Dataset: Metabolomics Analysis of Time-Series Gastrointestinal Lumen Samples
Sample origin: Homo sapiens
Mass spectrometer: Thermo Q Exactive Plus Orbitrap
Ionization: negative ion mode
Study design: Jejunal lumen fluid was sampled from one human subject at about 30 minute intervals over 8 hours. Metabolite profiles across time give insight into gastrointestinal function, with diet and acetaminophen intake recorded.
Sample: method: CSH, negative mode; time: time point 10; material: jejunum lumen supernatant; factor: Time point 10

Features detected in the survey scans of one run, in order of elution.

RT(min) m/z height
11.85 214.0803 1.0e6
11.85 819.6376 4.9e5
11.85 619.4600 3.5e5
11.85 141.0469 3.5e5
11.85 469.2644 3.0e5
11.85 705.5511 2.5e5
11.85 282.2510 2.3e5
11.85 934.7259 2.0e5
11.86 331.2663 6.9e5
11.86 276.9419 2.6e5
11.86 159.9741 2.6e5
11.86 777.5907 2.4e5
11.86 334.9495 1.9e5
11.86 279.2319 1.8e5
11.86 212.0517 2.7e5
11.86 212.0993 2.4e5
11.86 294.1786 2.0e5
11.86 426.9321 1.6e5
11.89 1001.8039 2.4e5
11.89 116.9270 1.7e5
11.90 137.0260 2.1e5
11.91 212.0144 1.1e6
11.91 156.9795 1.3e5
11.92 154.9947 2.0e5
11.92 429.0127 1.3e5
11.92 470.2671 1.2e5
11.92 135.0343 2.7e5
11.92 891.6764 2.3e5
11.94 300.1252 1.3e5
11.95 140.9845 3.4e5
11.95 320.9701 1.1e5
11.97 212.1029 1.8e5
11.98 212.0477 2.1e5
11.99 211.2259 2.3e5
12.00 192.9573 2.0e5
12.00 941.7838 1.5e5
12.00 304.2067 1.3e5
12.01 198.0464 1.8e5
12.01 359.1521 1.7e5
12.01 240.1048 1.2e5
12.01 533.4050 1.2e5
12.02 933.7248 1.9e5
12.02 143.9899 1.9e5
12.02 578.4154 1.6e5
12.03 445.2204 1.6e5
12.04 212.9264 2.7e5
12.04 211.2264 2.3e5
12.04 199.1693 1.7e5
12.04 885.9355 1.5e5
12.05 214.0800 9.3e5
12.05 394.2618 1.8e5
12.05 326.1867 1.4e5
12.06 245.0674 1.7e5
12.07 137.0260 1.8e5
12.08 121.0279 3.0e5
12.08 192.9572 2.2e5
12.08 145.0855 1.5e5
12.09 1074.8457 1.9e5
12.09 483.3264 1.7e5
12.09 420.3217 3.0e5
12.11 339.1989 1.4e5
12.13 242.1750 1.3e5
12.13 1073.8425 2.4e5
12.13 1013.8223 2.1e5
12.13 1075.8455 1.5e5
12.14 135.0343 2.5e5
12.14 115.0748 1.5e5
12.14 168.0288 1.2e5
12.15 398.9852 1.3e5
12.16 354.2638 1.3e5
12.16 439.2824 3.4e5
12.16 370.2428 2.7e5
12.16 482.3319 1.8e5
12.16 184.0964 1.6e5
12.17 212.0996 1.9e5
12.18 1055.8700 3.2e5
12.18 160.0964 1.5e5
12.18 150.0004 1.2e5
12.19 1115.8903 4.7e5
12.19 333.2620 3.0e5
12.19 212.0959 2.0e5
12.19 212.0481 1.9e5
12.19 444.9832 1.6e5
12.19 1057.8756 1.6e5
12.19 304.2100 1.5e5
12.19 1091.8446 1.3e5
12.19 1371.1307 1.2e5
12.19 239.0886 1.1e5
12.20 389.2901 1.8e5
12.20 141.0104 1.5e5
12.21 971.0323 1.3e5
12.22 1056.8717 2.6e5
12.22 970.0294 1.3e5
12.22 387.0615 1.1e5
12.23 224.0220 1.7e5
12.24 213.0891 1.8e5
12.25 394.2856 4.7e5
12.25 135.0344 2.3e5
12.25 417.3037 1.4e5
12.26 233.1538 1.4e5
12.26 410.2926 1.2e5
12.27 137.0257 1.4e5
12.28 148.1116 1.4e5
12.29 154.9946 1.3e5
12.29 328.1672 1.3e5
12.29 1371.1345 1.1e5
12.30 157.1219 1.1e6
12.30 372.2743 2.4e5
12.30 430.9674 1.7e5
12.30 123.0072 1.5e5
12.30 393.1702 1.5e5
12.30 185.1169 1.4e5
12.30 155.0699 1.2e5
12.31 184.0966 1.9e5
12.31 423.2751 1.3e5
12.31 203.0315 1.1e5
12.32 213.0143 1.6e5
12.33 220.0191 1.9e5
12.33 132.0551 1.4e5
12.33 215.0811 1.2e5
12.34 348.2301 1.8e5
12.34 819.6380 1.6e5
12.34 356.2796 3.3e5
12.34 352.2121 2.0e5
12.34 255.1528 1.8e5
12.34 240.1596 1.5e5
12.34 441.2795 1.3e5
12.35 294.1785 3.0e5
12.35 417.3210 2.7e5
12.35 198.9742 2.0e5
12.37 138.0181 1.9e5
12.37 137.0259 1.3e5
12.37 1025.9622 6.6e5
12.38 141.0472 1.7e5
12.38 241.2161 1.1e5
12.38 253.1051 1.1e5
12.39 212.0483 1.4e5
12.40 129.0542 2.4e5
12.40 126.0909 4.1e5
12.40 287.9682 1.1e5
12.41 123.0105 2.4e5
12.41 140.1065 1.4e5
12.41 292.1910 1.1e5
12.42 135.0343 2.5e5
12.42 158.1253 1.2e5
12.43 212.1346 5.4e5
12.43 129.0906 3.7e5
12.43 137.0259 1.5e5
12.43 341.1263 1.2e5
12.44 118.9680 2.9e5
12.44 232.1695 1.7e5
12.44 268.1158 1.3e5
12.44 226.1439 1.2e5
12.44 325.1833 7.2e5
12.44 282.2510 2.1e5
12.44 221.1537 1.9e5
12.44 312.1711 1.7e5
12.44 482.3316 1.7e5
12.44 270.9418 1.6e5
12.44 119.9454 1.4e5
12.44 370.2584 1.2e5
12.44 298.9217 1.1e5
12.45 212.0196 1.2e6
12.45 256.2353 5.8e5
12.45 171.1377 3.3e5
12.45 118.0283 2.8e5
12.45 274.1804 2.7e5
12.45 134.0456 2.3e5
12.45 135.0343 2.2e5
12.45 465.3239 1.9e5
12.45 174.1121 1.6e5
12.45 332.2354 1.2e5
12.45 287.1967 1.1e5
12.46 172.0965 3.2e5
12.46 144.1096 2.0e5
12.46 141.0473 1.9e5
12.46 304.2109 1.4e5
12.46 285.9990 1.2e5
12.46 297.2426 1.2e5
12.46 146.9644 1.1e5
12.47 140.9844 2.3e5
12.47 157.0855 4.2e5
12.47 265.1470 1.3e5
12.47 198.0465 1.3e5
12.48 365.2660 2.9e5
12.48 200.1278 1.1e5
12.49 171.1013 6.2e5
12.49 131.0698 1.7e5
12.49 141.0104 1.7e5
12.49 287.1137 1.4e5
12.49 240.9824 1.2e5
12.49 425.3372 1.1e5
12.50 186.1123 6.2e5
12.50 423.2751 1.2e5
12.51 311.1677 7.5e5
12.51 199.1692 2.2e5
12.51 245.9826 1.5e5
12.51 135.0437 1.2e5
12.51 116.9709 6.4e5
12.51 284.2668 6.0e5
